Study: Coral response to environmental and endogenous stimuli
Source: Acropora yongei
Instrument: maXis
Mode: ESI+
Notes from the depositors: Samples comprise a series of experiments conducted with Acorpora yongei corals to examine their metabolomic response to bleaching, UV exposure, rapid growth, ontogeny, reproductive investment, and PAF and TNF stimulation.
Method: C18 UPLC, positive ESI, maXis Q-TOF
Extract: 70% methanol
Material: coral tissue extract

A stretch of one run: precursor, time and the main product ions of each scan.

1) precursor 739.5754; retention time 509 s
m/z	135.005	226.960	381.237	381.299	382.302	383.302
INTENSITY	2.1	3.8	2.7	100.0	41.2	13.1

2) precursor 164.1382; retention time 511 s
m/z	107.073	119.073	120.085	120.104	134.096	134.116	135.106	138.093	148.113	149.118	164.138
INTENSITY	8.3	4.4	9.2	11.0	32.3	9.0	100.0	11.9	10.3	20.9	10.5

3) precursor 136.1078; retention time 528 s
m/z	92.053	93.061	94.062	106.065	107.086	108.083	118.074	119.075	120.082	121.089	122.096	124.078	132.086	134.097
INTENSITY	11.2	10.5	14.4	30.1	8.3	15.2	14.4	21.8	78.9	100.0	9.4	10.3	7.8	37.2

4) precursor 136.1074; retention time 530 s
m/z	94.065	103.053	106.064	107.072	110.062	118.062	119.937	120.083	121.027	121.089	122.088	132.084	134.095	134.125
INTENSITY	11.7	7.8	30.4	8.4	11.3	9.5	7.3	100.0	2.9	99.5	11.1	11.3	10.7	11.8

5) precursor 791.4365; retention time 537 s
m/z	158.958	199.152	211.099	226.953	243.939	271.092	275.045	294.292	294.938	311.923	362.908	362.935	364.936	380.950	390.203	394.888	398.233	404.977	439.108	515.265	516.269	517.273	518.252	518.297	523.165	641.868	652.937	770.557
INTENSITY	79.1	83.6	82.1	88.1	74.7	59.7	76.1	76.1	68.7	62.7	83.6	86.6	79.1	58.2	98.5	100.0	61.2	61.2	79.1	68.7	70.2	82.1	67.2	73.2	65.7	59.7	70.2	73.2

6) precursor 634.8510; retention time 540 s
m/z	91.012	158.963	217.113	226.953	227.954	249.175	267.158	277.145	301.164	302.214	310.912	329.250	335.272	339.285	345.146	362.929	363.110	363.933	377.180	403.317	435.891	493.134	498.900	545.253	624.875	632.164	632.344	633.158
INTENSITY	14.4	24.3	17.9	100.0	12.0	12.5	10.9	12.5	20.0	12.3	17.9	18.9	18.9	14.4	10.4	17.1	9.9	9.1	10.4	15.5	8.5	9.1	10.9	10.4	9.9	11.2	11.5	41.9

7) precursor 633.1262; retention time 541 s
m/z	90.972	158.966	164.121	221.175	226.950	227.966	273.203	276.936	302.214	309.135	310.922	320.858	336.946	337.155	353.092	362.936	363.193	405.313	407.211	408.984	429.330	430.915	538.235	551.605	562.823	584.169	598.387	598.956
INTENSITY	7.6	32.0	10.3	9.7	100.0	13.5	14.9	9.9	11.2	9.3	8.4	10.1	8.2	11.6	8.6	9.1	8.8	13.5	9.1	8.4	9.3	8.2	8.6	11.6	8.4	8.8	9.3	8.6

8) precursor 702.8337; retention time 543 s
m/z	158.964	226.955	227.953	231.125	238.908	246.938	265.949	270.983	288.922	294.939	336.931	362.851	362.920	363.936	397.224	399.277	414.098	417.934	430.927	436.901	456.845	498.828	503.475	512.234	530.927	568.816	641.847	692.796
INTENSITY	16.8	100.0	14.1	20.5	15.1	18.1	13.4	19.1	15.8	35.9	26.5	15.8	22.1	12.8	13.4	13.4	21.1	14.4	17.1	13.4	13.4	14.8	13.1	19.8	13.1	14.8	12.1	13.8

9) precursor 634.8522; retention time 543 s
m/z	226.955	289.247	294.939	314.850	320.868	353.267	362.929	363.929	365.297	367.285	371.166	412.876	413.228	426.941	430.865	430.909	431.973	498.917	520.324	521.246	564.769	574.487	632.328	632.378	632.435	633.146	633.198	633.249
INTENSITY	100.0	5.2	24.7	14.0	13.6	16.6	37.0	9.7	5.5	14.9	13.3	19.8	10.4	11.4	19.2	52.0	9.7	16.6	14.0	9.1	11.0	14.9	11.7	17.5	9.4	30.2	15.9	18.8

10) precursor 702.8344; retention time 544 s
m/z	90.974	158.966	183.101	189.131	200.953	226.953	265.959	294.941	333.208	357.142	361.276	362.844	362.924	363.079	366.092	410.849	419.282	421.902	422.872	429.359	430.832	430.921	465.195	498.895	503.141	572.853	642.851	699.965
INTENSITY	10.1	20.1	11.7	9.1	6.0	100.0	10.0	7.0	8.8	6.9	12.0	9.3	22.9	5.8	9.8	6.7	7.0	8.8	6.2	6.0	6.0	11.0	8.6	6.9	6.4	6.0	5.8	8.2

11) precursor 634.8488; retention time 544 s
m/z	133.085	153.094	158.965	161.065	226.921	226.953	227.955	277.144	290.104	294.939	298.953	299.012	308.907	320.875	346.011	361.113	377.203	403.204	443.175	447.350	451.882	455.289	569.331	590.801	598.795	631.463	631.517	633.143
INTENSITY	13.9	12.0	29.3	15.1	18.9	100.0	14.8	14.2	12.0	14.2	15.5	12.6	12.0	16.7	12.6	18.6	12.3	15.8	13.6	13.6	17.0	17.0	15.8	15.1	13.6	18.3	12.0	12.9

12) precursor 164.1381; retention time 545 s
m/z	91.061	93.070	94.065	103.053	112.926	120.077	121.087	122.097	134.098	135.104	136.106	147.092	148.115	149.120
INTENSITY	5.1	16.5	4.8	10.9	12.0	31.6	14.4	13.3	100.0	58.8	18.6	12.2	40.2	15.2

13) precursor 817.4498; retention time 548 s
m/z	109.101	174.935	200.952	201.162	218.926	226.951	280.891	291.082	337.926	338.962	348.864	351.415	362.935	378.906	410.853	435.895	438.279	454.870	462.161	465.246	515.267	541.801	543.307	543.363	547.835	616.436	813.665	815.522
INTENSITY	45.3	34.4	50.8	32.8	34.4	100.0	46.1	31.2	40.6	33.6	32.0	35.2	40.6	34.4	32.8	37.5	32.0	43.0	36.7	31.2	56.2	40.6	39.1	35.2	36.7	34.4	46.9	35.9

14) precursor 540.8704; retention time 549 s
m/z	131.086	135.002	138.063	158.965	184.894	200.952	201.058	201.951	226.951	227.960	237.112	242.940	268.973	270.980	336.004	336.928	338.841	340.903	350.092	399.835	425.918	431.200	464.204	467.249	468.286	483.363	485.360	520.592
INTENSITY	17.6	17.9	11.8	15.2	21.3	100.0	18.2	11.8	13.2	14.2	12.2	17.9	18.6	11.2	14.2	21.6	15.9	9.1	6.8	12.8	8.8	10.1	9.8	21.3	11.2	11.2	11.5	17.9

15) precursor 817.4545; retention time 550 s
m/z	135.002	158.968	173.134	200.956	226.948	270.986	336.931	343.133	352.889	362.927	378.893	381.089	383.190	407.182	408.935	430.922	465.207	467.252	476.113	483.331	489.339	516.263	590.152	612.784	616.939	656.439	657.812	725.803
INTENSITY	74.1	53.0	65.9	100.0	89.4	65.9	74.1	50.6	47.1	64.7	48.3	53.0	56.5	45.9	48.3	82.4	49.4	80.0	45.9	45.9	69.4	57.7	44.7	60.0	45.9	56.5	48.3	47.1

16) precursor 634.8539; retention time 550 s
m/z	158.963	159.111	207.096	216.927	223.100	226.955	229.157	235.097	237.109	263.130	267.208	291.191	294.943	295.118	295.201	331.217	332.228	349.198	360.259	360.293	363.925	380.906	384.929	393.289	419.331	431.377	581.890	631.412
INTENSITY	12.8	14.0	12.2	14.5	14.0	100.0	12.5	13.8	15.1	14.8	14.8	15.6	20.9	12.2	18.1	25.0	15.8	13.5	13.5	14.0	14.0	12.2	14.5	16.3	13.5	12.8	15.6	13.3

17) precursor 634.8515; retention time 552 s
m/z	158.968	159.968	175.148	175.952	176.071	216.927	226.951	263.128	266.159	291.152	294.940	296.985	308.159	312.932	351.191	362.928	393.299	394.310	421.224	422.884	426.896	429.292	434.889	445.386	511.176	568.251	632.298	633.284
INTENSITY	15.0	11.2	13.2	10.0	9.8	11.2	100.0	17.4	13.0	14.7	11.2	11.8	13.0	14.1	10.5	10.0	13.2	9.8	10.0	8.9	10.5	10.3	10.0	9.6	10.9	9.1	12.3	10.7

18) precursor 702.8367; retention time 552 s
m/z	117.092	123.940	158.961	200.945	216.933	226.953	294.942	311.150	333.099	335.257	362.925	363.283	363.932	367.106	368.151	370.906	393.304	400.189	430.836	430.902	432.850	434.246	440.164	453.825	456.845	570.877	571.458	598.848
INTENSITY	16.1	7.4	18.2	6.0	10.8	100.0	22.3	9.8	13.0	10.1	35.7	7.9	16.3	6.5	9.6	7.7	18.2	7.9	9.4	22.5	8.9	8.4	8.4	8.9	8.2	7.7	7.7	6.7

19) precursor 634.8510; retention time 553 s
m/z	151.145	158.968	226.952	227.954	230.935	242.955	261.180	262.156	263.128	264.122	265.134	294.940	296.944	362.928	364.924	365.126	365.187	388.876	393.240	393.297	394.307	434.911	495.448	496.290	501.000	502.891	574.416	632.514
INTENSITY	9.3	12.7	100.0	12.0	12.0	10.3	13.7	14.7	20.8	14.0	14.0	12.7	11.3	23.3	10.5	12.3	10.0	11.5	11.3	15.4	10.3	11.3	12.5	11.0	13.0	12.7	16.7	13.0

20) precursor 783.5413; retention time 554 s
m/z	67.004	200.955	226.955	242.927	243.933	336.934	363.922	376.330	378.894	378.925	379.902	393.299	393.359	394.300	395.303	412.853	413.265	414.192	414.269	415.286	429.285	441.299	446.883	466.342	530.804	595.343	707.790	781.061
INTENSITY	3.4	3.8	6.0	3.3	3.7	4.2	3.6	3.6	3.4	5.5	3.6	100.0	3.8	43.3	3.3	3.6	50.3	3.4	11.4	6.2	3.9	4.0	3.6	3.6	4.2	3.3	3.6	3.4

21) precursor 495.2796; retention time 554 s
m/z	124.118	136.073	141.995	158.968	161.027	180.119	211.174	226.954	268.014	270.012	272.861	297.129	314.911	319.803	327.162	336.862	351.188	374.314	379.169	381.292	383.869	395.197	426.855	449.221	454.836	460.310	480.410	493.196
INTENSITY	24.6	44.9	13.8	48.5	26.8	51.5	23.2	100.0	49.3	15.2	36.2	21.0	42.8	26.1	19.6	32.6	40.6	29.7	24.6	37.0	25.4	19.6	43.5	19.6	33.4	32.6	23.2	26.1

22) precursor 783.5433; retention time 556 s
m/z	158.969	226.950	227.023	275.138	310.929	311.021	331.228	336.926	337.170	362.943	378.875	379.018	393.298	394.302	413.264	414.272	440.887	447.915	455.864	488.852	508.876	603.828	626.508	659.801	685.322	721.533	780.717	783.551
INTENSITY	13.3	15.0	18.5	14.5	19.4	17.9	16.8	19.1	11.8	13.3	13.3	15.0	100.0	12.7	40.5	28.0	15.9	16.2	13.9	16.5	13.6	16.2	14.5	15.9	17.1	12.4	15.0	14.2

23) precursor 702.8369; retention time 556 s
m/z	158.964	205.108	226.796	226.953	227.960	233.003	240.962	267.067	280.897	294.945	298.008	299.016	310.270	343.123	362.923	387.198	393.300	404.905	413.265	416.854	430.913	431.023	436.860	437.871	465.213	488.910	531.897	635.381
INTENSITY	26.5	11.2	19.1	100.0	12.9	17.2	15.3	10.5	11.2	21.0	10.0	11.0	14.1	10.3	18.9	9.8	14.1	10.7	12.4	9.5	24.3	12.4	12.2	14.8	11.7	10.5	10.0	11.0

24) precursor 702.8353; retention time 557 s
m/z	158.966	161.022	226.951	227.960	232.917	242.918	294.937	361.193	362.874	362.923	363.929	374.895	393.295	395.311	404.900	430.925	447.901	484.093	498.420	498.909	615.492	634.858	641.525	646.474	650.848	684.831	693.708	700.570
INTENSITY	22.3	5.8	100.0	7.0	5.9	6.7	19.5	6.1	6.5	33.6	5.0	5.8	6.2	9.1	9.1	11.5	6.4	7.0	5.8	6.7	8.3	5.5	6.8	5.0	5.2	6.4	5.6	7.7

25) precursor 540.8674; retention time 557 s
m/z	129.988	135.002	135.051	158.968	171.095	180.108	200.953	203.069	209.083	226.954	244.838	262.910	265.962	282.277	294.859	301.208	405.329	407.190	413.261	427.270	435.002	468.445	471.271	511.410	538.590	539.283	539.352
INTENSITY	13.7	17.2	10.8	10.5	14.3	5.8	100.0	9.9	12.5	26.8	11.4	14.0	19.5	13.4	12.0	15.5	11.7	8.2	13.1	14.0	9.9	6.4	14.6	9.6	9.9	9.3	16.6

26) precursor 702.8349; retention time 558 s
m/z	158.964	159.976	173.134	226.953	294.866	294.943	298.094	311.270	313.158	322.868	331.192	336.932	362.928	366.165	371.213	375.207	376.272	383.202	430.849	430.913	432.880	451.252	451.984	475.832	545.406	615.808	635.280	638.751
INTENSITY	15.4	7.9	8.2	100.0	9.8	10.0	8.1	10.4	9.8	8.4	7.9	10.4	11.6	8.9	9.5	9.1	8.6	8.9	8.4	8.6	7.9	11.3	8.2	7.9	8.2	11.5	10.2	11.1

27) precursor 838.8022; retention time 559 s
m/z	158.962	200.956	226.951	227.960	247.073	249.180	294.936	295.954	296.948	349.913	362.932	378.931	385.879	430.924	432.859	432.917	433.857	469.355	472.893	498.893	500.907	514.900	540.125	566.883	631.818	710.838	770.866	800.846
INTENSITY	33.0	28.9	100.0	14.8	12.3	22.0	13.8	12.9	15.7	13.8	44.3	12.6	13.5	73.6	20.4	16.4	12.6	12.3	13.2	20.4	12.9	15.7	21.1	34.0	17.0	12.9	15.7	17.0

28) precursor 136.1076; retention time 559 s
m/z	91.053	94.064	103.055	104.049	105.071	106.066	107.070	118.065	119.058	119.074	120.082	121.089	122.093	123.056	123.093	134.097
INTENSITY	5.7	5.1	11.5	6.4	4.7	20.4	14.1	5.1	4.3	5.6	48.2	100.0	11.9	4.9	4.5	23.3

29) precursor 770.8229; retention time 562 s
m/z	133.049	158.965	174.959	200.955	226.954	227.954	253.002	271.981	292.932	294.944	295.020	347.903	362.923	362.985	363.934	364.929	393.289	405.915	413.290	430.919	435.244	496.903	498.907	498.950	520.185	556.863	673.572	757.762
INTENSITY	18.9	12.8	14.2	14.5	100.0	26.2	12.5	11.3	13.7	20.3	11.0	11.3	56.1	19.2	18.6	11.9	15.7	11.0	10.5	16.6	13.4	16.9	18.3	12.8	12.8	14.8	16.9	14.5

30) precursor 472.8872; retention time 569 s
m/z	135.005	158.968	181.084	184.896	194.995	200.953	202.998	222.898	226.954	265.959	280.104	291.897	360.331	385.180	396.872	407.291	429.285	437.242	456.420	461.259	470.390	471.321
INTENSITY	72.9	42.1	40.6	45.9	36.1	100.0	43.6	28.6	24.8	27.1	27.1	13.5	40.6	44.4	27.1	18.8	28.6	36.1	25.6	37.6	27.8	55.6

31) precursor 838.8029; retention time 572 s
m/z	158.963	159.978	160.967	200.954	226.952	243.942	294.945	306.906	326.892	362.927	363.932	430.832	430.917	431.924	432.919	444.891	473.217	473.308	488.882	498.919	499.910	524.833	566.884	592.830	611.578	621.391	634.903	701.371
INTENSITY	18.7	24.7	13.4	44.8	70.9	17.4	23.7	13.7	24.4	67.9	17.4	14.1	100.0	32.8	18.1	23.1	15.1	14.4	14.4	42.5	28.1	14.7	31.8	16.4	20.1	21.4	14.1	16.1

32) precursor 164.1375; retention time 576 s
m/z	93.070	98.961	103.053	107.074	108.083	120.081	121.088	132.064	134.097	135.105	136.108	137.108	146.099	148.113	149.122	150.120	162.113
INTENSITY	7.9	6.4	7.2	10.5	8.1	31.2	10.0	10.0	100.0	97.2	8.1	6.6	2.6	13.2	26.6	7.7	6.4

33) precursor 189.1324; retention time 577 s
m/z	100.959	102.960	116.974	118.962	119.075	119.974	128.965	134.098	135.099	146.090	148.113	149.122	150.129	160.105	171.090	173.113	187.133
INTENSITY	4.7	13.3	14.7	8.3	12.6	14.5	11.6	100.0	11.6	9.7	14.5	43.4	8.8	15.2	5.5	12.6	11.4

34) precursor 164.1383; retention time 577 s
m/z	105.057	106.065	107.074	119.062	120.081	121.092	124.111	132.083	133.083	134.097	134.121	134.933	135.076	135.107	136.050	136.115	146.080	146.121	148.113	149.123	150.122	162.105	164.139
INTENSITY	11.6	10.3	9.7	10.5	19.2	11.4	10.9	10.1	8.4	96.8	8.2	7.8	9.9	100.0	8.4	11.8	11.4	3.4	32.6	23.8	10.7	6.5	15.8

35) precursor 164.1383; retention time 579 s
m/z	92.061	94.056	106.063	107.070	109.051	111.068	117.070	118.063	119.071	120.080	121.086	122.095	134.098	135.105	136.108	146.082	147.097	147.899	148.110	149.121	150.134	164.142
INTENSITY	9.0	2.9	10.6	7.2	9.9	11.1	7.7	9.9	5.4	24.8	8.3	7.0	74.3	100.0	24.8	10.8	8.3	6.8	29.3	38.8	10.8	23.9

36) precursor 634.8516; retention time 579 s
m/z	158.967	200.959	207.056	222.038	226.952	226.988	227.958	237.152	243.946	294.942	297.106	333.213	362.845	362.932	371.183	383.889	389.352	402.263	409.181	410.894	430.911	445.005	530.058	546.244	598.514	616.565	617.860	623.796
INTENSITY	23.1	5.4	5.0	8.0	100.0	4.6	10.5	4.3	4.3	5.1	4.5	4.3	4.7	5.1	5.9	5.3	4.9	4.0	6.4	5.9	3.7	3.9	4.1	4.8	5.5	4.5	5.4	4.5

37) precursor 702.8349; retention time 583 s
m/z	110.990	129.988	158.968	184.077	226.953	227.952	257.076	292.972	294.862	294.941	294.979	362.926	363.937	373.309	399.246	430.911	431.927	433.260	446.912	457.998	472.896	486.408	498.882	634.151	636.770	641.600	678.471	700.529
INTENSITY	10.4	7.8	20.4	7.0	100.0	6.1	9.9	6.1	6.7	13.8	7.4	25.0	16.3	8.3	6.1	13.5	7.8	9.0	8.0	7.0	8.9	6.7	7.8	6.8	6.2	6.8	6.4	7.1

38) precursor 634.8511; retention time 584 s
m/z	90.980	137.056	156.950	158.964	226.953	227.960	228.957	232.917	278.156	294.948	295.016	324.177	332.881	333.241	344.129	362.927	363.048	364.928	366.924	377.319	393.295	430.902	431.071	434.844	560.361	561.855	592.335	607.931
INTENSITY	9.9	4.2	7.0	21.0	100.0	6.2	6.9	3.9	6.0	6.3	4.5	5.5	5.9	5.9	5.0	14.5	5.7	7.0	7.0	5.1	5.7	9.6	4.4	5.1	5.5	7.4	4.4	6.8

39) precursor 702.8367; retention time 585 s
m/z	140.959	158.962	159.963	226.952	227.950	294.940	295.088	296.999	332.112	337.922	352.897	362.930	363.933	366.454	378.131	394.884	400.340	404.897	430.912	431.901	476.374	506.889	515.880	555.374	557.881	563.834	633.515	700.565
INTENSITY	9.0	14.6	6.3	100.0	7.7	21.6	6.4	6.9	6.4	6.9	7.9	28.6	7.4	7.4	6.0	6.4	8.3	6.0	7.1	6.9	6.7	6.1	9.5	6.3	7.1	7.7	8.6	8.2

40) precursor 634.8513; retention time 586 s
m/z	90.974	142.960	158.964	159.134	182.088	200.951	226.953	226.994	227.960	230.960	253.148	278.143	280.899	291.894	292.952	294.934	315.158	351.177	362.926	391.341	412.210	461.340	493.232	500.453	524.820	631.399	632.465	633.337
INTENSITY	8.0	6.3	11.4	5.4	6.7	9.2	100.0	11.9	6.3	8.7	5.4	7.6	7.3	8.0	7.2	16.3	6.6	6.9	12.7	9.0	6.3	7.7	6.3	7.6	8.2	7.2	6.9	6.4

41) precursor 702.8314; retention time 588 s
m/z	155.994	179.098	200.960	226.953	227.957	252.095	265.967	294.860	294.940	295.937	296.945	354.897	362.922	363.926	367.156	393.194	404.921	410.100	413.254	430.918	451.891	461.182	489.839	504.817	516.908	677.825	686.297	699.492
INTENSITY	6.3	5.4	5.5	100.0	4.7	6.0	5.8	6.3	17.2	4.6	5.1	5.8	21.4	6.4	5.8	4.6	5.9	6.9	5.6	4.8	5.4	5.7	4.8	5.6	5.5	4.7	6.0	7.5

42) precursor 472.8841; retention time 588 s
m/z	129.984	130.006	135.005	150.059	193.085	200.953	202.956	221.969	223.118	226.953	238.906	265.962	268.944	268.967	270.968	306.900	319.914	330.888	336.921	360.324	390.857	403.253	405.001	408.787	471.323	471.334	471.353	471.362
INTENSITY	11.5	11.9	23.4	10.6	10.0	100.0	12.8	10.6	12.1	22.6	14.7	11.5	13.7	9.5	10.6	11.3	10.4	9.5	13.2	10.6	12.6	13.9	12.4	12.8	10.0	11.3	10.6	11.1

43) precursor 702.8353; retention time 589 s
m/z	158.966	195.098	197.983	226.953	227.946	228.952	281.138	283.167	294.867	294.943	297.720	336.928	338.937	362.928	363.918	384.879	406.886	419.356	430.849	430.917	446.904	497.381	517.709	564.165	573.864	575.576	583.881	639.485
INTENSITY	22.7	5.4	6.4	100.0	6.3	9.2	8.2	7.2	6.9	9.7	5.6	7.4	6.4	14.1	6.3	6.4	6.5	5.8	6.0	10.8	6.5	6.7	9.4	5.5	6.4	6.8	6.8	7.4

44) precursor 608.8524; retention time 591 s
m/z	135.002	158.961	175.958	198.947	200.954	226.949	231.132	242.927	268.940	270.976	336.927	337.934	339.666	347.149	348.210	357.063	362.939	393.304	404.919	404.962	405.922	472.304	472.899	473.837	501.317	576.407	605.486	606.887
INTENSITY	15.4	32.3	13.7	14.8	100.0	32.6	14.5	13.7	18.0	23.0	87.5	17.7	17.4	16.3	23.8	16.6	20.1	15.1	48.5	15.7	14.8	15.1	46.8	18.3	15.1	16.3	14.5	14.2

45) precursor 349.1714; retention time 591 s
m/z	109.103	204.106	221.922	235.097	293.177	323.032	331.108	347.186
INTENSITY	73.5	100.0	59.4	54.7	67.2	31.3	87.5	61.0

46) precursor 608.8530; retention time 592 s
m/z	158.963	200.952	211.131	226.953	249.161	265.952	268.940	294.945	298.909	311.926	336.926	337.930	378.915	404.911	405.919	407.086	408.891	430.911	446.895	457.437	472.901	490.878	497.390	519.190	604.991	606.388	606.520	607.309
INTENSITY	12.2	48.3	12.2	31.2	10.4	23.0	15.1	9.5	9.0	12.2	100.0	9.0	11.7	47.9	11.7	10.8	13.1	11.5	9.9	9.5	16.7	13.5	9.9	10.2	11.7	10.6	11.7	10.2

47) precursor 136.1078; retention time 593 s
m/z	91.040	93.056	94.068	95.070	96.082	102.051	103.054	104.048	105.073	106.064	107.073	108.080	115.057	117.055	117.072	118.067	119.071	119.088	120.081	121.089	122.036	122.093	134.099
INTENSITY	4.2	4.4	7.7	5.8	3.3	3.2	5.0	4.5	5.5	18.0	9.3	6.5	5.1	3.7	4.1	4.5	3.0	5.1	49.1	100.0	4.3	16.2	16.8

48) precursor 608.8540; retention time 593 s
m/z	146.106	158.965	194.093	197.971	200.954	201.953	217.092	226.951	237.118	249.155	249.186	265.960	268.966	270.983	277.184	277.914	287.973	296.166	329.247	337.853	369.187	380.818	384.150	476.865	513.889	535.353	540.879	565.844
INTENSITY	7.4	13.8	10.7	7.6	100.0	7.7	8.4	15.1	7.9	9.5	9.9	14.3	11.5	7.9	10.0	7.9	10.0	10.0	9.0	7.6	8.1	8.9	8.1	8.7	9.4	7.9	8.1	11.0

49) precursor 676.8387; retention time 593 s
m/z	129.986	158.966	197.974	200.955	201.956	226.952	234.052	237.103	242.930	265.956	268.969	270.979	277.138	282.003	294.944	336.927	363.170	371.163	379.157	404.933	406.954	430.913	446.904	461.280	494.779	514.886	526.676	673.550
INTENSITY	22.5	12.2	12.2	100.0	22.3	22.8	13.7	15.5	13.5	13.0	15.7	19.0	12.2	13.2	20.0	51.5	12.2	14.5	14.2	21.8	14.0	12.2	15.0	14.2	13.7	26.5	13.5	14.7

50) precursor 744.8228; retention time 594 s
m/z	164.082	175.950	200.953	216.922	226.953	265.959	268.934	279.123	282.953	294.943	311.923	333.932	336.931	338.932	362.930	401.953	404.915	405.932	407.046	407.295	413.253	419.315	447.893	462.332	472.898	493.297	677.922	719.833
INTENSITY	14.9	14.1	60.0	14.6	41.1	14.9	28.4	14.6	15.5	16.6	14.4	14.9	100.0	14.6	18.3	14.9	38.0	17.7	18.9	17.5	14.6	15.5	14.9	13.5	20.3	15.5	14.9	13.0

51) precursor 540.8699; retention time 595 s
m/z	107.967	123.047	129.986	131.992	158.961	200.954	201.945	202.959	202.993	226.950	229.281	237.103	252.872	270.997	294.938	311.933	318.147	336.958	357.138	378.925	386.192	407.251	448.862	481.286	485.404	537.801	539.315	539.330
INTENSITY	14.6	14.8	12.5	11.5	19.6	100.0	15.2	10.2	13.9	21.5	10.2	9.0	8.8	7.9	12.0	13.2	9.5	11.1	8.8	9.2	8.1	7.6	8.8	13.4	9.7	14.3	10.6	9.2
